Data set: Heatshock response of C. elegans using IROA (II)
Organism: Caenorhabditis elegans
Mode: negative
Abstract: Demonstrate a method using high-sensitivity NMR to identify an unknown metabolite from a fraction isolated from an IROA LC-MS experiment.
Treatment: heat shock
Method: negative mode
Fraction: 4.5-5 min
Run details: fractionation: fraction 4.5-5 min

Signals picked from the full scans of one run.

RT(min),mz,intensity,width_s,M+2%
2.26,362.940,2.6e4,31,-
2.28,174.948,1.0e5,17,-
2.28,214.891,2.2e4,18,-
2.28,242.930,2.1e4,15,-
2.30,191.019,9.5e4,28,-
2.30,174.984,4.9e4,39,-
2.30,117.038,3.5e4,5,-
2.30,100.980,3.0e4,9,-
2.30,142.975,2.5e4,6,-
2.30,326.919,2.3e4,11,-
2.30,140.868,2.3e4,6,-
2.30,104.044,2.1e4,15,-
2.32,347.039,1.9e5,6,-
2.32,348.042,7.5e4,6,-
2.32,311.933,6.4e4,72,-
2.32,349.045,5.0e4,5,-
2.32,113.002,3.4e4,10,-
2.32,350.049,3.4e4,5,-
2.32,73.020,3.1e4,6,-
2.32,271.901,2.6e4,70,-
2.32,228.798,2.4e4,15,-
2.32,566.835,2.2e4,39,-
2.34,112.973,7.4e4,16,-
2.34,285.908,7.3e4,72,-
2.34,306.917,6.1e4,71,-
2.34,234.911,6.1e4,71,-
2.34,482.875,5.7e4,116,-
2.34,199.898,4.2e4,71,-
2.34,172.940,4.1e4,123,-
2.34,248.899,3.8e4,73,-
2.34,112.993,3.0e4,58,-
2.34,190.919,2.7e4,17,-
2.34,475.858,2.4e4,18,-
2.36,152.958,3.9e4,146,-
2.36,141.030,2.6e4,14,-
2.36,244.939,2.5e4,41,-
2.37,191.946,1.1e5,75,-
2.37,112.982,1.0e5,37,-
2.37,117.928,4.6e4,111,-
2.37,127.049,2.1e4,23,-
2.37,112.940,2.1e4,8,-
2.39,209.926,4.9e5,120,-
2.39,301.995,1.8e5,5,-
2.39,174.948,9.5e4,28,-
2.39,246.935,7.2e4,73,-
2.39,197.902,7.2e4,72,-
2.39,365.883,6.7e4,72,-
2.39,138.019,6.2e4,7,-
2.39,329.994,6.0e4,5,-
2.39,262.006,4.8e4,8,-
2.39,199.935,3.8e4,72,-
2.39,160.940,2.5e4,21,-
2.39,492.831,2.5e4,11,-
2.41,240.024,4.5e5,6,-
2.41,235.008,4.5e5,5,-
2.41,296.978,1.7e5,5,-
2.41,239.021,1.3e5,5,-
2.41,302.995,8.9e4,5,-
2.41,165.005,8.8e4,5,-
2.41,369.982,8.0e4,5,-
2.41,317.967,6.7e4,5,-
2.41,174.934,6.5e4,12,-
2.41,324.977,6.1e4,5,-
2.41,173.034,6.0e4,5,-
2.41,201.932,5.5e4,120,-
2.41,236.929,5.3e4,71,-
2.41,452.921,4.5e4,70,-
2.41,407.871,4.1e4,72,-
2.41,90.996,4.0e4,7,-
2.41,166.013,3.6e4,5,-
2.41,302.894,3.4e4,71,-
2.41,183.015,3.2e4,5,-
2.41,153.981,2.9e4,70,-
2.41,174.987,2.7e4,8,-
2.41,110.025,2.3e4,7,-
2.41,576.862,2.1e4,18,-
2.41,158.893,2.0e4,18,-
2.41,187.888,2.0e4,36,-
2.43,288.935,8.8e4,73,-
2.43,371.900,8.2e4,73,-
2.43,359.870,6.3e4,72,-
2.43,192.928,5.6e4,122,-
2.43,174.965,5.0e4,73,-
2.43,434.870,3.5e4,45,-
2.43,247.923,2.8e4,43,-
2.43,330.923,2.7e4,24,-
2.43,317.950,2.7e4,44,-
2.43,384.883,2.6e4,15,-
2.43,184.915,2.3e4,31,-
2.43,378.844,2.3e4,7,-
2.45,362.049,7.4e4,7,-
2.45,196.884,3.2e4,9,-
2.45,86.976,2.0e4,20,-
2.47,215.868,4.6e4,39,-
2.47,116.947,2.9e4,71,-
2.49,201.039,1.9e5,6,-
2.49,103.921,1.7e5,150,-
2.49,393.967,9.5e4,5,-
2.49,168.875,3.4e4,70,-
2.49,184.857,2.5e4,5,-
